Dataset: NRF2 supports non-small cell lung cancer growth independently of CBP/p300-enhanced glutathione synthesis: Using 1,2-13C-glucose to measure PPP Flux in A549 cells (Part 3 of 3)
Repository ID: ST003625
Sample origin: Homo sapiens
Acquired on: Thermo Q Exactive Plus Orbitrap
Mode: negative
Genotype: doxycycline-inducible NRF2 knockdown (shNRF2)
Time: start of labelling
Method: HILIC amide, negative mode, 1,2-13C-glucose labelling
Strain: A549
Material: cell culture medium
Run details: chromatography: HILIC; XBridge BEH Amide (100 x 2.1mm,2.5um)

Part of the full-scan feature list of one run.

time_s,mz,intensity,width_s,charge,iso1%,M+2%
281,107.035,7.6e4,4,-,-,-
281,189.040,7.3e4,7,-,-,-
281,243.368,7.8e5,7,-,-,-
281,237.030,4.0e5,6,-,-,-
281,377.069,3.5e5,6,-,-,-
281,372.560,1.2e5,7,-,-,-
281,249.101,9.0e4,8,-,-,-
281,174.946,5.4e5,75,-,-,-
281,239.201,1.1e5,3,-,-,-
281,384.396,1.1e5,6,-,-,-
281,576.596,6.7e4,2,-,-,-
282,565.605,1.7e5,9,-,-,-
282,276.941,1.4e5,21,-,-,-
282,184.009,8.4e4,8,-,-,-
283,365.064,2.2e5,2,-,-,-
283,61.001,7.2e4,6,-,-,-
283,378.564,6.6e4,5,-,-,-
284,272.883,1.0e6,59,-,-,-
284,248.846,8.6e4,4,-,-,-
284,134.864,6.7e4,4,-,-,-
284,352.928,8.9e4,5,-,-,-
284,141.011,6.5e4,19,-,-,-
284,254.959,2.1e5,64,-,-,-
284,173.117,7.2e4,20,-,-,-
284,314.930,2.5e5,65,-,-,-
284,140.985,1.9e5,24,-,-,-
284,248.963,8.9e4,5,-,-,-
285,125.899,2.7e5,4,-,-,-
285,248.987,1.2e5,61,-,-,-
285,237.951,1.1e5,21,-,-,-
285,209.934,1.0e5,60,-,-,-
285,202.026,8.3e4,7,-,-,-
285,154.939,6.4e4,10,-,-,-
285,178.842,7.4e4,11,-,-,-
285,169.873,6.6e4,15,-,-,-
285,195.905,8.0e5,63,1,9,-
285,249.100,8.1e4,8,-,-,-
285,155.063,7.2e4,8,-,-,-
285,297.244,7.1e4,16,-,-,-
285,197.154,1.2e5,8,-,-,-
285,141.070,7.4e4,7,-,-,-
286,378.814,8.3e4,4,-,-,-
286,128.034,7.9e4,6,-,-,-
286,87.019,6.3e4,7,-,-,-
286,94.979,8.2e5,4,-,-,-
287,110.024,7.8e4,9,-,-,-
287,283.538,7.5e4,1,-,-,-
287,379.065,6.6e4,4,-,-,-
287,282.545,2.2e5,11,-,-,-
288,365.064,1.5e5,6,-,-,-
288,210.900,7.3e4,41,-,-,-
288,269.026,7.1e4,8,-,-,-
288,407.082,6.5e4,7,-,-,-
288,194.946,6.4e4,12,-,-,-
288,137.026,7.1e4,9,-,-,-
288,174.933,6.4e4,17,-,-,-
288,146.024,6.3e4,7,-,-,-
288,137.985,6.6e4,44,-,-,-
289,203.023,1.1e5,44,-,-,-
289,378.065,1.5e5,2,-,-,-
289,136.051,6.8e4,4,-,-,-
289,125.899,2.0e5,3,-,-,-
289,382.066,1.1e5,2,-,-,-
289,274.881,9.5e4,36,-,-,-
289,145.086,7.5e4,56,-,-,-
289,391.717,7.1e4,9,-,-,-
289,270.889,7.0e4,10,-,-,-
290,384.724,2.3e5,10,-,-,-
290,383.881,9.6e4,52,-,-,-
290,377.731,3.1e5,12,-,-,-
290,125.899,2.3e5,2,-,-,-
290,288.040,2.1e5,2,-,-,-
291,282.796,1.6e5,5,-,-,-
291,379.065,8.6e4,2,-,-,-
291,382.400,6.8e4,4,-,-,-
291,60.019,2.3e5,2,-,-,-
291,384.389,3.2e5,10,-,-,-
291,273.883,2.4e5,43,-,-,-
291,288.291,1.3e5,3,-,-,-
291,383.071,8.4e4,5,-,-,-
291,377.062,1.0e6,17,3,74,-
291,61.971,2.1e5,4,-,-,-
291,566.097,1.9e5,12,2,69,-
291,60.001,1.5e5,4,-,-,-
291,60.014,1.1e5,2,-,-,-
291,248.847,8.2e4,8,-,-,-
292,323.296,6.8e4,23,-,-,-
292,198.983,1.0e5,50,-,-,-
292,389.713,7.1e4,3,-,-,-
293,125.899,1.7e5,2,-,-,-
293,249.102,7.7e4,3,-,-,-
293,365.064,8.5e4,6,-,-,-
293,382.821,7.4e4,9,-,-,-
293,94.979,8.1e5,6,-,-,-
293,169.877,1.9e5,17,-,-,-
293,99.925,1.1e5,53,-,-,-
293,385.058,1.0e5,7,-,-,-
293,370.869,8.6e4,8,-,-,-
294,146.965,7.5e5,7,-,-,-
294,114.935,7.3e5,36,-,-,-
294,112.954,3.5e5,38,-,-,-
294,106.040,5.7e5,2,-,-,-
294,283.046,8.1e4,4,-,-,-
294,379.065,6.2e4,1,-,-,-
295,169.877,1.6e5,6,-,-,-
295,125.899,2.0e5,4,-,-,-
295,72.992,1.4e5,18,-,-,-
295,362.399,1.1e5,4,-,-,-
295,107.035,7.3e4,4,-,-,-
295,121.040,6.3e4,5,-,-,-
295,130.930,6.8e4,5,-,-,-
295,61.019,1.6e5,2,-,-,-
295,124.051,7.2e4,3,-,-,-
296,196.903,2.0e5,26,-,-,-
296,350.861,1.9e5,41,-,-,-
296,567.100,8.3e4,6,-,-,-
296,510.763,7.3e4,16,-,-,-
296,106.040,5.7e5,2,-,-,-
296,154.996,6.7e4,11,-,-,-
297,60.031,1.5e5,5,-,-,-
297,155.063,7.0e4,5,-,-,-
297,141.070,6.5e4,4,-,-,-
297,199.987,6.8e4,16,-,-,-
297,116.969,6.2e4,12,-,-,-
298,303.013,1.1e5,44,-,-,-
298,133.013,1.7e5,69,-,-,-
299,141.022,6.5e4,26,-,-,-
299,248.847,7.6e4,11,-,-,-
299,116.886,6.3e4,8,-,-,-
300,118.926,2.3e5,77,-,-,-
301,310.902,1.9e5,58,-,-,-
301,169.876,1.6e5,2,-,-,-
301,217.011,1.0e5,4,-,-,-
301,125.899,2.3e5,5,-,-,-
301,173.003,1.6e5,37,-,-,-
301,325.184,1.1e5,39,-,-,-
301,362.399,1.1e5,2,-,-,-
301,106.040,5.0e5,3,-,-,-
301,383.066,1.5e5,2,-,-,-
302,511.092,1.3e5,2,-,-,-
302,325.967,6.5e4,13,-,-,-
302,343.060,6.4e4,2,-,-,-
302,154.938,7.4e4,6,-,-,-
303,279.000,7.6e4,7,-,-,-
304,124.990,7.7e4,5,-,-,-
305,392.052,6.3e4,2,-,-,-
305,94.979,9.1e5,10,-,-,-
305,117.928,9.0e5,84,-,-,-
305,116.933,3.7e5,54,-,-,-
305,192.911,2.8e5,54,-,-,-
305,388.812,1.1e5,3,-,-,-
305,161.913,7.3e4,37,-,-,-
305,116.923,6.7e4,24,-,-,-
305,95.951,3.8e5,77,-,-,-
305,248.960,1.0e5,13,-,-,-
305,249.100,7.6e4,12,-,-,-
305,155.064,6.7e4,4,-,-,-
305,141.070,6.4e4,12,-,-,-
305,236.953,7.0e5,84,-,-,-
305,210.931,3.7e5,67,-,-,-
305,286.912,2.3e5,47,-,-,-
305,125.899,2.0e5,8,-,-,-
305,456.996,1.1e5,45,-,-,-
305,176.843,7.5e4,12,-,-,-
306,356.551,7.3e4,3,-,-,-
306,199.097,6.3e4,20,-,-,-
306,154.940,7.1e4,5,-,-,-
307,250.981,1.9e5,64,-,-,-
307,165.021,6.9e4,3,-,-,-
307,146.965,8.4e5,19,-,-,-
307,106.040,8.2e5,1,-,-,-
307,371.059,6.5e4,2,-,-,-
308,208.934,9.5e5,66,-,-,-
308,155.063,6.8e4,9,-,-,-
308,391.717,6.5e4,4,-,-,-
308,107.035,9.2e4,2,-,-,-
308,511.759,7.6e4,13,-,-,-
308,130.040,6.8e4,2,-,-,-
308,120.056,6.5e4,7,-,-,-
308,132.056,6.4e4,4,-,-,-
308,284.920,8.8e4,9,-,-,-
308,334.939,6.6e4,11,-,-,-
309,200.023,7.3e4,3,-,-,-
309,94.979,9.1e5,8,-,-,-
309,300.010,6.5e4,10,-,-,-
310,228.370,6.3e4,6,-,-,-
310,120.021,1.7e5,4,-,-,-
311,154.938,7.2e4,4,-,-,-
312,310.848,6.8e4,2,-,-,-
312,120.021,1.9e5,2,-,-,-
312,410.083,6.2e4,5,-,-,-
313,112.954,3.1e5,13,-,-,-
313,125.899,2.1e5,5,-,-,-
313,169.877,1.8e5,65,-,-,-
313,106.040,7.2e5,2,-,-,-
313,381.882,1.0e5,15,-,-,-
313,511.425,1.0e5,4,-,-,-
313,136.051,7.9e4,3,-,-,-
313,137.026,7.2e4,6,-,-,-
313,132.056,6.3e4,6,-,-,-
313,122.035,6.2e4,2,-,-,-
314,132.922,1.7e5,37,-,-,-
314,383.568,1.0e5,6,-,-,-
314,219.977,6.3e4,15,-,-,-
314,114.933,4.1e5,47,-,-,-
314,154.995,7.7e4,15,-,-,-
314,248.846,7.4e4,12,-,-,-
315,78.958,3.2e5,92,-,-,-
315,288.909,1.0e5,33,-,-,-
315,125.899,2.0e5,2,-,-,-
315,355.978,1.9e5,67,-,-,-
315,383.317,1.9e5,6,-,-,-
315,388.562,1.1e5,4,-,-,-
315,134.894,2.1e5,58,-,-,-
315,130.956,1.1e5,11,-,-,-
317,292.892,1.5e5,62,-,-,-
317,155.064,6.8e4,3,-,-,-
317,184.937,6.9e4,26,-,-,-
317,125.899,1.6e5,3,-,-,-
318,283.228,6.6e4,18,-,-,-
318,295.920,9.1e4,46,-,-,-
318,130.040,6.9e4,6,-,-,-
318,61.001,6.5e4,11,-,-,-
319,120.021,1.2e5,2,-,-,-
319,233.924,1.1e5,59,-,-,-
319,125.899,1.6e5,2,-,-,-
320,224.877,9.7e4,47,-,-,-
320,336.899,6.5e4,6,-,-,-
321,313.931,8.7e5,72,-,-,-
321,279.997,7.4e4,4,-,-,-
321,249.100,7.3e4,4,-,-,-
321,116.969,6.3e4,12,-,-,-
321,155.063,8.2e4,5,-,-,-
321,94.979,9.2e5,14,-,-,-
321,132.056,7.5e4,5,-,-,-
322,83.024,1.0e6,3,-,-,-
322,106.040,9.3e5,2,-,-,-
322,125.899,2.2e5,2,-,-,-
322,120.021,1.5e5,1,-,-,-
322,136.051,1.1e5,3,-,-,-
322,122.035,1.0e5,5,-,-,-
322,107.035,8.2e4,11,-,-,-
322,121.040,6.5e4,11,-,-,-
322,511.091,1.2e5,9,-,-,-
322,132.867,9.1e4,34,-,-,-
322,252.978,8.8e4,21,-,-,-
323,61.971,2.2e5,6,-,-,-
323,154.994,1.4e5,83,-,-,-
323,154.938,7.5e4,7,-,-,-
323,248.845,7.0e4,3,-,-,-
324,323.296,6.9e4,6,-,-,-
324,288.291,6.6e4,7,-,-,-
325,120.021,9.2e4,1,-,-,-
325,383.066,1.7e5,5,-,-,-
325,120.056,7.2e4,6,-,-,-
325,222.968,7.0e4,15,-,-,-
325,107.024,6.5e4,7,-,-,-
326,278.001,7.5e5,74,-,-,-
326,511.759,7.8e4,1,-,-,-
326,146.965,7.1e5,12,-,-,-
326,315.928,1.3e5,11,-,-,-
326,248.960,7.6e4,4,-,-,-
327,101.023,1.7e5,62,-,-,-
327,220.971,1.5e5,26,-,-,-
328,391.909,1.6e5,61,-,-,-
328,120.021,1.4e5,2,-,-,-
328,94.979,9.6e5,11,1,6,-
328,112.954,3.3e5,28,-,-,-
328,155.063,7.3e4,8,-,-,-
328,249.100,6.6e4,8,-,-,-
328,267.036,6.5e4,35,-,-,-
329,384.724,7.1e4,3,-,-,-
329,118.040,6.3e4,7,-,-,-
329,377.731,1.2e5,2,-,-,-
329,76.969,1.0e5,59,-,-,-
329,137.026,6.8e4,7,-,-,-
330,125.899,2.2e5,8,-,-,-
330,154.940,6.6e4,2,-,-,-
330,120.021,1.3e5,3,-,-,-
331,125.899,1.8e5,1,-,-,-
331,248.960,7.5e4,2,-,-,-
331,316.982,6.9e4,15,-,-,-
332,125.899,1.9e5,2,-,-,-
332,146.965,6.2e5,7,-,-,-
332,355.082,6.7e4,32,-,-,-
333,106.040,8.4e5,2,-,-,-
334,154.939,7.6e4,8,-,-,-
334,105.045,8.8e4,4,-,-,-
335,68.013,3.9e5,4,-,-,-
335,136.051,1.5e5,2,-,-,-
335,107.024,1.2e5,2,-,-,-
335,148.051,1.1e5,3,-,-,-
335,120.056,8.0e4,2,-,-,-
335,150.066,6.5e4,2,-,-,-
335,116.933,3.5e5,9,-,-,-
335,63.991,1.5e5,73,-,-,-
335,248.960,6.6e4,2,-,-,-
336,217.011,1.2e5,3,-,-,-
337,136.051,8.2e4,2,-,-,-
337,155.064,7.1e4,3,-,-,-
337,68.013,3.3e5,2,-,-,-
337,97.039,1.6e5,4,-,-,-
337,122.035,1.3e5,1,-,-,-
338,137.026,7.8e4,5,-,-,-
338,125.899,2.3e5,8,-,-,-
338,388.812,9.3e4,2,-,-,-
338,248.960,7.3e4,1,-,-,-
338,248.847,7.2e4,9,-,-,-
338,94.979,8.9e5,3,-,-,-
339,62.984,9.1e4,39,-,-,-
340,146.965,6.2e5,12,-,-,-
340,249.101,6.3e4,8,-,-,-
340,155.063,7.9e4,6,-,-,-
340,364.562,7.4e4,3,-,-,-
340,107.035,8.3e4,3,-,-,-
340,121.040,7.1e4,2,-,-,-
340,126.904,6.3e4,19,-,-,-
341,92.024,1.3e5,2,-,-,-
341,140.046,7.4e4,4,-,-,-
342,94.979,8.8e5,8,-,-,-
342,116.933,3.2e5,3,-,-,-
343,237.951,1.5e5,63,-,-,-
343,155.063,7.2e4,4,-,-,-
347,217.011,9.6e4,4,-,-,-
348,125.899,2.0e5,8,-,-,-
349,273.891,7.9e4,3,-,-,-
349,116.933,3.5e5,15,-,-,-
349,61.020,1.2e5,1,-,-,-
349,155.064,6.4e4,4,-,-,-
349,125.899,2.2e5,1,-,-,-
351,125.899,2.3e5,2,-,-,-
351,399.126,6.5e4,10,-,-,-
351,65.013,1.0e6,7,-,-,-
352,255.087,7.2e4,4,-,-,-
353,125.899,1.8e5,2,-,-,-
353,155.063,7.0e4,6,-,-,-
355,83.024,1.1e6,2,-,-,-
355,106.040,8.1e5,2,-,-,-
355,109.040,3.0e5,7,-,-,-
355,122.035,1.3e5,2,-,-,-
355,137.035,1.0e5,4,-,-,-
355,124.050,8.5e4,3,-,-,-
355,116.034,7.4e4,6,-,-,-
355,125.899,2.4e5,3,-,-,-
355,469.161,8.8e4,20,-,-,-
356,224.989,2.5e5,13,-,-,-
357,117.018,2.5e5,33,-,-,-
357,95.024,1.5e5,28,-,-,-
357,122.035,1.4e5,4,-,-,-
358,76.969,8.6e4,11,-,-,-
358,186.076,1.1e5,17,-,-,-
358,61.019,1.5e5,7,-,-,-
359,65.013,9.1e5,1,-,-,-
359,60.019,1.9e5,2,-,-,-
359,123.901,6.7e5,52,-,-,-
359,125.899,2.3e5,4,-,-,-
359,173.104,1.6e5,18,-,-,-
360,154.938,7.5e4,8,-,-,-
360,496.161,7.2e4,18,-,-,-
360,131.034,6.9e4,12,-,-,-
361,65.013,9.3e5,2,-,-,-
361,282.545,7.2e4,2,-,-,-
361,116.933,3.7e5,2,-,-,-
361,94.979,9.1e5,15,-,-,-
361,248.987,6.8e4,60,-,-,-
361,125.899,2.1e5,3,-,-,-
361,155.063,7.7e4,8,-,-,-
362,217.011,1.2e5,16,-,-,-
364,154.940,7.0e4,2,-,-,-
364,117.928,7.2e5,7,-,-,-
364,125.035,9.1e4,5,-,-,-
365,98.023,3.4e5,44,-,-,-
365,139.050,7.0e4,7,-,-,-
366,377.731,6.3e4,6,-,-,-
366,86.023,7.3e4,5,-,-,-
367,134.035,8.2e4,3,-,-,-
367,511.090,7.4e4,2,-,-,-
367,125.899,2.0e5,6,-,-,-
367,137.026,6.2e4,12,-,-,-
367,107.035,8.1e4,2,-,-,-
367,106.040,6.4e5,2,1,5,-
367,148.051,8.3e4,1,-,-,-
368,116.933,3.7e5,8,-,-,-
368,217.011,1.3e5,3,-,-,-
368,154.938,8.0e4,4,-,-,-
368,142.019,3.3e5,48,-,-,-
368,282.796,6.7e4,5,-,-,-
368,137.026,6.5e4,5,-,-,-
368,383.568,7.4e4,2,-,-,-
370,142.016,1.1e5,8,-,-,-
370,95.951,3.2e5,45,-,-,-
370,217.106,6.3e4,9,-,-,-
371,125.899,2.3e5,5,-,-,-
371,62.003,2.2e5,8,-,-,-
371,61.018,8.9e4,2,-,-,-
371,511.425,6.5e4,12,-,-,-
371,94.979,9.6e5,7,-,-,-
372,61.019,1.4e5,2,-,-,-
372,282.545,1.0e5,3,-,-,-
372,60.019,2.0e5,2,-,-,-
